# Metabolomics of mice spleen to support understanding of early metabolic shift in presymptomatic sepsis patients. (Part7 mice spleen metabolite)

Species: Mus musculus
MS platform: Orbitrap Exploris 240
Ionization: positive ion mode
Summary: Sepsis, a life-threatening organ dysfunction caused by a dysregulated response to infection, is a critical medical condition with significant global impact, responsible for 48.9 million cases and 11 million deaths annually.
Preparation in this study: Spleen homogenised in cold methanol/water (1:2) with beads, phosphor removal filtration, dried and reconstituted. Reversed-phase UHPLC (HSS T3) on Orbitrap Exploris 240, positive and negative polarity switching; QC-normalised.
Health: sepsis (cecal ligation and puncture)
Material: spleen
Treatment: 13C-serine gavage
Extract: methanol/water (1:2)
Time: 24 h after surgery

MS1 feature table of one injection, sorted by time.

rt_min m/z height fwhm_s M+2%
6.59 620.140 5.8e5 3 -
6.59 377.185 5.7e5 3 -
6.59 130.086 5.6e5 3 -
6.59 738.148 5.3e5 3 -
6.59 619.539 4.6e5 3 -
6.59 444.282 3.8e5 3 -
6.59 472.324 3.5e5 8 -
6.60 86.096 3.2e6 3 -
6.60 267.168 3.1e6 3 -
6.60 415.219 2.0e6 3 -
6.60 655.396 1.9e6 3 -
6.60 644.909 1.4e6 3 -
6.60 492.814 1.4e6 3 -
6.60 418.551 1.3e6 4 -
6.60 302.207 1.3e6 3 -
6.60 466.614 1.2e6 2 -
6.60 658.816 1.2e6 3 -
6.60 336.192 1.2e6 4 -
6.60 288.192 1.0e6 3 -
6.60 489.274 1.0e6 3 -
6.60 430.275 9.5e5 3 -
6.60 384.190 8.0e5 3 -
6.60 134.081 7.9e5 2 -
6.60 492.050 5.6e5 3 -
6.60 497.480 5.6e5 3 -
6.60 456.282 5.6e5 3 -
6.60 709.046 5.1e5 3 -
6.60 359.229 4.0e5 5 -
6.60 187.108 3.3e5 4 -
6.61 630.805 2.1e6 4 -
6.61 385.245 2.0e6 3 -
6.61 68.869 1.9e6 3 -
6.61 256.166 1.8e6 3 -
6.61 257.150 1.7e6 4 -
6.61 296.158 1.4e6 3 -
6.61 395.263 1.4e6 3 -
6.61 646.773 1.4e6 4 -
6.61 331.989 1.2e6 3 -
6.61 642.351 8.8e5 3 -
6.61 650.706 7.1e5 3 -
6.61 572.341 6.8e5 3 -
6.61 856.131 6.5e5 3 -
6.61 716.893 6.2e5 5 -
6.61 642.603 5.5e5 3 -
6.61 646.271 5.4e5 3 -
6.61 427.199 5.0e5 3 -
6.61 68.980 4.4e5 3 -
6.62 557.329 1.2e6 4 -
6.62 338.205 1.1e6 3 -
6.62 781.454 7.4e5 3 -
6.62 495.767 6.8e5 3 -
6.62 423.269 6.6e5 3 -
6.62 407.228 6.1e5 3 -
6.62 739.375 5.9e5 3 -
6.62 712.370 5.7e5 3 -
6.62 890.210 5.2e5 3 -
6.62 405.215 5.1e5 4 -
6.62 533.660 4.8e5 3 -
6.62 739.096 4.1e5 3 -
6.62 657.764 3.5e5 3 -
6.62 187.097 3.5e5 3 -
6.63 687.634 1.6e6 3 -
6.63 397.748 1.3e6 3 -
6.63 399.260 8.7e5 3 -
6.63 916.844 7.2e5 3 -
6.63 777.917 6.7e5 3 -
6.63 778.168 6.0e5 3 -
6.63 829.407 5.7e5 4 -
6.63 173.128 5.3e5 4 -
6.63 917.177 5.2e5 3 -
6.63 447.562 4.5e5 3 -
6.63 421.243 3.2e5 5 -
6.65 687.885 2.4e6 3 -
6.65 662.347 1.5e6 3 -
6.65 553.274 7.0e5 3 -
6.65 709.749 6.0e5 3 -
6.65 732.091 3.9e5 3 -
6.65 701.280 3.8e5 3 -
6.65 705.856 3.6e5 3 -
6.65 706.859 3.3e5 3 -
6.66 476.307 2.7e6 3 -
6.66 442.556 2.6e6 4 -
6.66 225.121 2.1e6 3 -
6.66 674.321 1.8e6 4 -
6.66 642.373 1.7e6 3 -
6.66 466.235 1.3e6 3 -
6.66 73.704 1.3e6 3 -
6.66 277.118 1.2e6 3 -
6.66 362.211 1.2e6 3 -
6.66 679.872 1.1e6 3 -
6.66 612.312 1.1e6 3 -
6.66 799.926 1.1e6 7 -
6.66 676.389 1.0e6 3 -
6.66 726.387 9.9e5 3 -
6.66 905.824 9.7e5 3 -
6.66 171.113 9.4e5 4 -
6.66 690.289 9.0e5 4 -
6.66 508.274 8.6e5 3 -
6.66 799.675 8.2e5 3 -
6.66 968.180 8.1e5 3 -
6.66 392.218 7.8e5 5 -
6.66 726.138 6.8e5 3 -
6.66 793.888 6.5e5 3 -
6.66 350.206 5.8e5 3 -
6.66 679.620 5.5e5 3 -
6.66 709.839 5.0e5 3 -
6.66 413.276 4.9e5 4 -
6.66 669.374 4.3e5 3 -
6.66 73.816 3.4e5 3 -
6.66 529.929 3.4e5 3 -
6.67 308.160 3.0e6 3 -
6.67 213.160 2.3e6 3 -
6.67 486.292 2.3e6 3 -
6.67 631.845 2.2e6 3 -
6.67 382.245 2.1e6 3 -
6.67 290.150 1.6e6 3 -
6.67 631.594 1.5e6 3 -
6.67 841.790 1.4e6 3 -
6.67 906.972 1.4e6 3 -
6.67 575.778 1.0e6 3 -
6.67 963.510 9.2e5 3 -
6.67 397.184 8.7e5 3 -
6.67 722.884 7.9e5 2 -
6.67 963.844 7.6e5 3 -
6.67 632.346 7.2e5 3 -
6.67 723.134 6.6e5 3 -
6.67 964.179 5.2e5 3 -
6.67 443.249 5.1e5 3 -
6.67 612.979 4.6e5 3 -
6.68 590.969 3.2e6 3 -
6.68 918.473 2.4e6 3 -
6.68 956.816 2.1e6 3 -
6.68 651.546 1.9e6 2 -
6.68 651.345 1.8e6 3 -
6.68 720.146 1.4e6 3 -
6.68 885.949 1.3e6 3 -
6.68 719.898 1.1e6 3 -
6.68 651.746 1.1e6 3 -
6.68 602.832 8.9e5 3 -
6.68 651.947 8.8e5 2 -
6.68 560.845 5.9e5 3 -
6.68 819.425 5.4e5 3 -
6.68 589.018 5.1e5 3 -
6.68 819.174 2.9e5 3 -
6.69 86.096 2.3e6 3 -
6.69 267.168 2.1e6 3 -
6.69 185.128 1.6e6 3 -
6.69 710.907 1.5e6 3 -
6.69 157.133 1.5e6 3 -
6.69 160.076 1.5e6 3 -
6.69 651.145 1.3e6 3 -
6.69 241.094 1.2e6 3 -
6.69 582.810 9.5e5 3 -
6.69 583.060 6.4e5 3 -
6.69 819.675 5.8e5 3 -
6.69 474.272 5.2e5 2 -
6.69 914.481 4.7e5 3 -
6.69 601.355 3.6e5 4 -
6.70 332.218 1.7e6 2 -
6.70 319.108 1.3e6 3 -
6.70 104.053 8.7e5 3 -
6.70 776.409 8.4e5 3 -
6.70 289.116 7.4e5 3 -
6.70 354.200 6.3e5 3 -
6.70 366.202 6.1e5 3 -
6.70 554.811 5.5e5 3 -
6.70 373.187 3.4e5 3 -
6.71 788.909 3.0e6 3 -
6.71 275.160 2.8e6 3 -
6.71 628.663 2.0e6 3 -
6.71 749.159 1.9e6 3 -
6.71 336.137 1.4e6 3 -
6.71 664.105 1.3e6 3 -
6.71 748.908 1.1e6 3 -
6.71 419.209 1.1e6 3 -
6.71 606.372 5.8e5 3 -
6.71 884.803 4.5e5 2 -
6.71 412.209 3.8e5 3 -
6.71 73.065 3.8e5 5 -
6.71 480.250 3.1e5 3 -
6.71 862.013 3.1e5 3 -
6.72 257.149 3.2e6 3 -
6.72 817.434 2.4e6 3 -
6.72 520.333 2.1e6 3 -
6.72 237.123 2.1e6 3 -
6.72 582.786 2.0e6 3 -
6.72 817.183 1.6e6 3 -
6.72 654.349 1.4e6 3 -
6.72 654.149 1.3e6 3 -
6.72 309.181 1.2e6 4 -
6.72 527.314 1.2e6 3 -
6.72 259.105 1.0e6 3 -
6.72 654.550 9.4e5 3 -
6.72 799.675 8.5e5 3 -
6.72 653.948 6.9e5 3 -
6.72 799.424 5.1e5 4 -
6.72 285.122 3.6e5 7 -
6.72 229.154 3.2e5 4 -
6.73 318.181 2.9e6 3 -
6.73 400.184 2.0e6 3 -
